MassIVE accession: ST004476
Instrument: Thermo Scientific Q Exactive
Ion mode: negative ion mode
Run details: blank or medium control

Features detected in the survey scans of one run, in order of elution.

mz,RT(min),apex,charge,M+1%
326.209,2.11,2.0e4,-,-
183.984,2.12,1.1e5,-,-
271.936,2.12,4.5e4,-,-
78.919,2.12,3.1e4,-,-
283.931,2.12,2.7e4,-,-
328.984,2.12,2.4e4,-,-
305.023,2.12,2.3e4,-,-
100.991,2.12,2.2e4,-,-
119.077,2.13,1.6e5,-,-
141.071,2.13,1.2e5,-,-
106.024,2.13,6.4e4,-,-
147.023,2.13,5.0e4,-,-
96.977,2.13,2.7e4,-,-
155.035,2.13,2.1e4,-,-
245.103,2.13,2.0e4,-,-
292.923,2.14,6.5e4,-,-
147.066,2.14,3.1e4,-,-
331.959,2.14,2.8e4,-,-
240.059,2.14,2.7e4,-,-
195.077,2.14,2.1e4,-,-
262.955,2.14,2.0e4,-,-
145.971,2.15,9.5e4,-,-
135.956,2.15,5.9e4,-,-
103.004,2.15,2.9e4,-,-
178.072,2.15,2.1e4,-,-
249.161,2.15,2.0e4,-,-
188.939,2.16,9.8e4,-,-
259.970,2.16,3.3e4,-,-
159.015,2.16,3.2e4,-,-
172.098,2.16,3.0e4,-,-
203.023,2.17,1.0e5,-,-
105.955,2.17,5.0e4,-,-
358.895,2.17,2.6e4,-,-
396.348,2.17,2.3e4,-,-
239.092,2.17,2.1e4,-,-
176.984,2.18,7.4e4,-,-
118.051,2.18,2.2e4,-,-
126.020,2.18,2.0e4,-,-
313.946,2.19,2.8e4,-,-
147.005,2.19,2.2e4,-,-
217.878,2.19,2.1e4,-,-
119.076,2.20,1.6e5,-,-
126.031,2.20,2.6e4,-,-
131.091,2.21,3.3e4,-,-
305.023,2.21,2.3e4,-,-
156.965,2.21,2.3e4,-,-
146.909,2.22,6.6e4,-,-
267.900,2.22,3.5e4,-,-
136.863,2.22,2.9e4,-,-
365.031,2.22,2.5e4,-,-
278.000,2.22,2.2e4,-,-
123.020,2.22,2.1e4,-,-
141.067,2.22,2.0e4,-,-
101.981,2.23,1.7e5,-,-
112.004,2.23,3.4e4,-,-
165.041,2.24,1.2e5,-,-
337.908,2.24,4.3e4,-,-
146.046,2.24,3.6e4,-,-
124.004,2.24,2.9e4,-,-
334.933,2.24,2.9e4,-,-
285.271,2.24,2.5e4,-,-
265.987,2.24,2.1e4,-,-
368.006,2.24,2.0e4,-,-
265.148,2.24,2.0e4,-,-
268.904,2.25,3.4e4,-,-
339.200,2.25,2.2e4,-,-
91.030,2.26,3.4e4,-,-
201.020,2.26,3.1e4,-,-
237.950,2.26,2.2e4,-,-
161.036,2.26,2.0e4,-,-
256.995,2.27,8.9e4,-,-
286.906,2.27,2.9e4,-,-
134.973,2.27,2.8e4,-,-
184.968,2.27,2.2e4,-,-
126.020,2.27,2.0e4,-,-
153.030,2.28,2.0e4,-,-
147.946,2.29,4.1e4,-,-
118.993,2.30,1.6e5,-,-
252.930,2.31,1.5e5,-,-
140.963,2.31,1.2e5,-,-
299.006,2.31,5.8e4,-,-
228.969,2.31,3.1e4,-,-
159.965,2.31,2.7e4,-,-
328.984,2.31,2.6e4,-,-
74.033,2.31,2.6e4,-,-
232.082,2.31,2.1e4,-,-
149.945,2.31,2.0e4,-,-
143.916,2.32,9.9e4,-,-
202.029,2.32,5.6e4,-,-
136.863,2.32,2.8e4,-,-
241.899,2.32,2.6e4,-,-
316.921,2.33,5.6e4,-,-
155.874,2.34,2.7e4,-,-
251.935,2.34,2.4e4,-,-
156.943,2.34,2.4e4,-,-
147.023,2.36,5.2e4,-,-
100.986,2.36,4.8e4,-,-
286.003,2.36,3.6e4,-,-
326.208,2.36,2.3e4,-,-
100.991,2.36,2.1e4,-,-
158.072,2.36,2.0e4,-,-
186.958,2.37,9.1e4,-,-
301.217,2.37,2.1e4,-,-
220.934,2.37,2.1e4,-,-
119.076,2.38,1.3e5,-,-
141.070,2.38,9.1e4,-,-
244.897,2.38,6.4e4,-,-
219.977,2.38,5.4e4,-,-
127.051,2.39,3.0e4,-,-
155.046,2.39,2.0e4,-,-
160.061,2.40,2.3e4,-,-
195.077,2.40,2.2e4,-,-
164.964,2.40,2.0e4,-,-
141.071,2.41,1.2e5,-,-
106.025,2.41,6.2e4,-,-
139.076,2.41,2.2e4,-,-
171.077,2.41,2.1e4,-,-
89.051,2.41,2.0e4,-,-
83.996,2.42,2.5e4,-,-
215.129,2.42,2.1e4,-,-
154.087,2.43,2.0e4,-,-
176.983,2.45,6.5e4,-,-
105.954,2.45,6.2e4,-,-
128.072,2.45,2.6e4,-,-
123.020,2.45,2.1e4,-,-
179.035,2.46,2.4e4,-,-
431.393,2.46,2.2e4,-,-
304.086,2.47,3.4e4,-,-
227.129,2.47,2.2e4,-,-
241.145,2.47,2.1e4,-,-
142.016,2.47,2.0e4,-,-
166.957,2.48,2.2e4,-,-
119.050,2.48,2.2e4,-,-
187.134,2.48,2.1e4,-,-
118.994,2.50,1.5e5,-,-
119.077,2.50,1.5e5,-,-
141.071,2.50,9.3e4,-,-
106.025,2.50,5.0e4,-,-
147.024,2.50,4.1e4,-,-
136.863,2.50,4.1e4,-,-
210.150,2.50,2.1e4,-,-
198.975,2.51,2.3e4,-,-
232.082,2.51,2.3e4,-,-
155.046,2.51,2.2e4,-,-
286.906,2.51,2.1e4,-,-
229.144,2.51,2.1e4,-,-
92.011,2.52,4.1e4,-,-
232.171,2.52,2.3e4,-,-
316.979,2.52,2.3e4,-,-
158.072,2.53,2.2e4,-,-
188.905,2.54,2.0e4,-,-
91.030,2.55,3.6e4,-,-
227.908,2.55,2.9e4,-,-
76.012,2.55,2.7e4,-,-
146.021,2.55,2.1e4,-,-
189.077,2.55,2.1e4,-,-
178.072,2.55,2.0e4,-,-
243.124,2.56,2.3e4,-,-
265.148,2.56,2.3e4,-,-
310.889,2.57,3.0e4,-,-
93.046,2.57,2.4e4,-,-
140.963,2.58,1.2e5,-,-
129.031,2.59,2.1e4,-,-
140.035,2.62,2.0e4,-,-
167.038,2.63,3.3e4,-,-
265.904,2.63,2.8e4,-,-
244.917,2.63,2.1e4,-,-
112.052,2.64,1.3e5,-,-
180.926,2.64,6.8e4,-,-
170.997,2.64,3.8e4,-,-
116.080,2.64,2.2e4,-,-
246.897,2.64,2.2e4,-,-
181.025,2.65,2.1e4,-,-
123.020,2.65,2.0e4,-,-
91.030,2.66,3.6e4,-,-
144.965,2.66,2.3e4,-,-
136.863,2.67,3.8e4,-,-
141.070,2.68,1.1e5,-,-
165.041,2.68,9.0e4,-,-
222.937,2.68,4.5e4,-,-
182.923,2.68,2.3e4,-,-
181.014,2.68,2.2e4,-,-
151.061,2.69,1.7e5,-,-
156.965,2.69,5.6e4,-,-
246.898,2.69,2.5e4,-,-
431.393,2.69,2.4e4,-,-
104.035,2.69,2.1e4,-,-
118.952,2.70,4.4e4,-,-
195.087,2.71,4.4e4,-,-
157.994,2.71,3.2e4,-,-
201.950,2.71,2.7e4,-,-
210.931,2.71,2.2e4,-,-
192.856,2.72,3.7e4,-,-
158.072,2.72,2.0e4,-,-
160.061,2.72,2.0e4,-,-
191.858,2.73,4.4e4,-,-
136.863,2.73,3.9e4,-,-
277.853,2.73,2.3e4,-,-
163.840,2.74,2.3e4,-,-
197.906,2.74,2.2e4,-,-
229.144,2.74,2.1e4,-,-
218.876,2.75,5.9e4,-,-
215.129,2.75,2.2e4,-,-
210.150,2.75,2.2e4,-,-
135.895,2.76,8.0e4,-,-
153.922,2.76,7.9e4,-,-
177.905,2.76,6.3e4,-,-
198.892,2.76,5.8e4,-,-
192.958,2.76,5.4e4,-,-
190.859,2.76,5.2e4,-,-
167.837,2.76,4.1e4,-,-
250.048,2.76,2.6e4,-,-
178.978,2.76,2.4e4,-,-
76.959,2.76,2.4e4,-,-
305.172,2.76,2.0e4,-,-
118.970,2.77,7.3e4,-,-
74.962,2.77,5.1e4,-,-
134.918,2.77,2.5e4,-,-
264.880,2.77,2.1e4,-,-
220.873,2.78,4.2e4,-,-
132.900,2.78,4.2e4,-,-
144.866,2.78,2.3e4,-,-
165.041,2.79,9.3e4,-,-
204.924,2.79,8.4e4,-,-
130.992,2.79,5.6e4,-,-
198.907,2.79,5.2e4,-,-
277.067,2.79,3.7e4,-,-
132.921,2.79,3.1e4,-,-
169.833,2.79,2.9e4,-,-
76.012,2.79,2.2e4,-,-
134.865,2.80,1.1e5,-,-
218.006,2.80,8.1e4,-,-
206.922,2.80,3.4e4,-,-
143.868,2.80,3.2e4,-,-
185.866,2.80,3.2e4,-,-
193.854,2.80,2.9e4,-,-
173.004,2.80,2.8e4,-,-
232.951,2.80,2.7e4,-,-
152.884,2.80,2.5e4,-,-
150.887,2.80,2.3e4,-,-
135.921,2.80,2.3e4,-,-
322.839,2.80,2.0e4,-,-
189.861,2.81,1.2e5,-,-
159.879,2.81,8.7e4,-,-
141.868,2.81,8.6e4,-,-
191.859,2.81,6.1e4,-,-
126.904,2.81,5.4e4,-,-
179.955,2.81,3.6e4,-,-
171.889,2.81,3.5e4,-,-
155.920,2.81,3.4e4,-,-
193.815,2.81,2.8e4,-,-
252.045,2.81,2.1e4,-,-
182.930,2.82,1.4e5,1,15
150.948,2.82,5.1e4,-,-
218.877,2.82,4.9e4,-,-
148.063,2.82,3.7e4,-,-
152.937,2.82,2.8e4,-,-
232.082,2.82,2.4e4,-,-
197.129,2.82,2.4e4,-,-
212.887,2.82,2.2e4,-,-
128.072,2.82,2.1e4,-,-
164.836,2.83,1.6e5,-,-
314.946,2.83,9.8e4,-,-
176.981,2.83,6.8e4,-,-
161.876,2.83,6.0e4,-,-
96.922,2.83,5.8e4,-,-
143.865,2.83,5.8e4,-,-
201.802,2.83,4.9e4,-,-
155.911,2.83,3.7e4,-,-
130.957,2.83,3.3e4,-,-
168.914,2.83,3.2e4,-,-
198.975,2.83,2.8e4,-,-
137.945,2.83,2.6e4,-,-
104.021,2.83,2.3e4,-,-
164.839,2.83,2.3e4,-,-
225.926,2.84,1.4e5,-,-
153.869,2.84,1.1e5,-,-
155.866,2.84,6.8e4,-,-
191.855,2.84,4.5e4,-,-
179.903,2.84,4.5e4,-,-
158.847,2.84,3.7e4,-,-
128.901,2.84,3.7e4,-,-
200.889,2.84,3.5e4,-,-
262.883,2.84,3.5e4,-,-
137.892,2.84,3.3e4,-,-
97.965,2.84,3.0e4,-,-
124.052,2.84,3.0e4,-,-
74.033,2.84,2.7e4,-,-
217.898,2.84,2.6e4,-,-
157.908,2.84,2.3e4,-,-
277.853,2.84,2.0e4,-,-
165.041,2.85,7.3e4,-,-
156.018,2.85,2.9e4,-,-
339.200,2.85,2.1e4,-,-
136.863,2.87,4.5e4,-,-
108.938,2.87,2.9e4,-,-
105.017,2.88,4.6e4,-,-
289.902,2.88,4.6e4,-,-
220.996,2.88,2.5e4,-,-
228.205,2.88,2.3e4,-,-
197.082,2.88,2.1e4,-,-
134.866,2.89,6.8e4,-,-
191.859,2.89,2.9e4,-,-
239.092,2.89,2.0e4,-,-
165.041,2.90,8.8e4,-,-
216.877,2.91,3.5e4,-,-
146.021,2.91,2.2e4,-,-
245.903,2.91,2.0e4,-,-
181.014,2.91,2.0e4,-,-
171.077,2.91,2.0e4,-,-
214.880,2.92,9.3e4,-,-
225.911,2.92,8.0e4,-,-
122.894,2.92,2.7e4,-,-
265.904,2.92,2.7e4,-,-
158.072,2.92,2.4e4,-,-
339.200,2.92,2.2e4,-,-
152.002,2.92,2.2e4,-,-
147.969,2.92,2.1e4,-,-
89.051,2.92,2.0e4,-,-
172.098,2.93,2.2e4,-,-
227.908,2.94,2.7e4,-,-
105.955,2.95,4.8e4,-,-
217.878,2.95,4.1e4,-,-
141.067,2.95,2.0e4,-,-
310.889,2.96,2.3e4,-,-
179.035,2.96,2.0e4,-,-
147.066,2.96,2.0e4,-,-
141.071,2.97,1.1e5,-,-
125.900,2.97,7.9e4,-,-
106.025,2.97,5.7e4,-,-
147.023,2.97,5.0e4,-,-
165.041,2.98,8.5e4,-,-
100.991,2.98,2.0e4,-,-
91.030,3.00,3.7e4,-,-
125.899,3.01,5.9e4,-,-
76.012,3.01,2.8e4,-,-
172.142,3.01,2.1e4,-,-
104.035,3.01,2.0e4,-,-
181.947,3.02,2.1e4,-,-
222.952,3.03,4.7e4,-,-
265.148,3.03,2.0e4,-,-
246.981,3.04,9.3e4,-,-
263.012,3.05,3.8e4,-,-
305.023,3.06,2.3e4,-,-
381.009,3.06,2.0e4,-,-
105.019,3.07,3.2e4,-,-
117.929,3.07,2.2e4,-,-
220.934,3.07,2.1e4,-,-
140.963,3.08,1.1e5,-,-
105.954,3.08,6.1e4,-,-
85.974,3.08,4.7e4,-,-
227.129,3.08,2.1e4,-,-
165.041,3.09,9.7e4,-,-
259.970,3.09,3.4e4,-,-
280.957,3.09,2.9e4,-,-
155.046,3.09,2.1e4,-,-
304.086,3.10,4.1e4,-,-
268.904,3.10,3.6e4,-,-
286.003,3.10,3.5e4,-,-
338.998,3.10,2.2e4,-,-
129.031,3.10,2.1e4,-,-
365.031,3.10,2.1e4,-,-
186.113,3.11,3.1e4,-,-
156.067,3.12,2.2e4,-,-
155.083,3.12,2.0e4,-,-
140.964,3.13,8.9e4,-,-
127.997,3.13,4.7e4,-,-
146.909,3.13,3.3e4,-,-
236.992,3.13,3.0e4,-,-
83.996,3.13,2.2e4,-,-
121.072,3.14,2.2e4,-,-
85.974,3.15,3.8e4,-,-
103.004,3.16,2.1e4,-,-
119.077,3.17,1.7e5,-,-
147.023,3.17,5.3e4,-,-
139.076,3.17,2.2e4,-,-
177.967,3.18,5.7e4,-,-
283.931,3.19,2.9e4,-,-
164.964,3.19,2.7e4,-,-
305.023,3.19,2.1e4,-,-
197.906,3.19,2.0e4,-,-
147.970,3.19,2.0e4,-,-
140.963,3.20,1.2e5,-,-
146.909,3.20,6.8e4,-,-
105.954,3.20,6.5e4,-,-
219.977,3.20,5.5e4,-,-
301.981,3.20,3.1e4,-,-
313.946,3.20,2.9e4,-,-
331.959,3.20,2.9e4,-,-
322.967,3.20,2.5e4,-,-
381.009,3.20,2.5e4,-,-
305.172,3.20,2.2e4,-,-
153.030,3.20,2.0e4,-,-
161.914,3.20,2.0e4,-,-
118.051,3.20,2.0e4,-,-
91.030,3.21,3.7e4,-,-
215.129,3.21,2.4e4,-,-
193.108,3.22,2.1e4,-,-
105.955,3.23,5.7e4,-,-
146.909,3.23,3.4e4,-,-
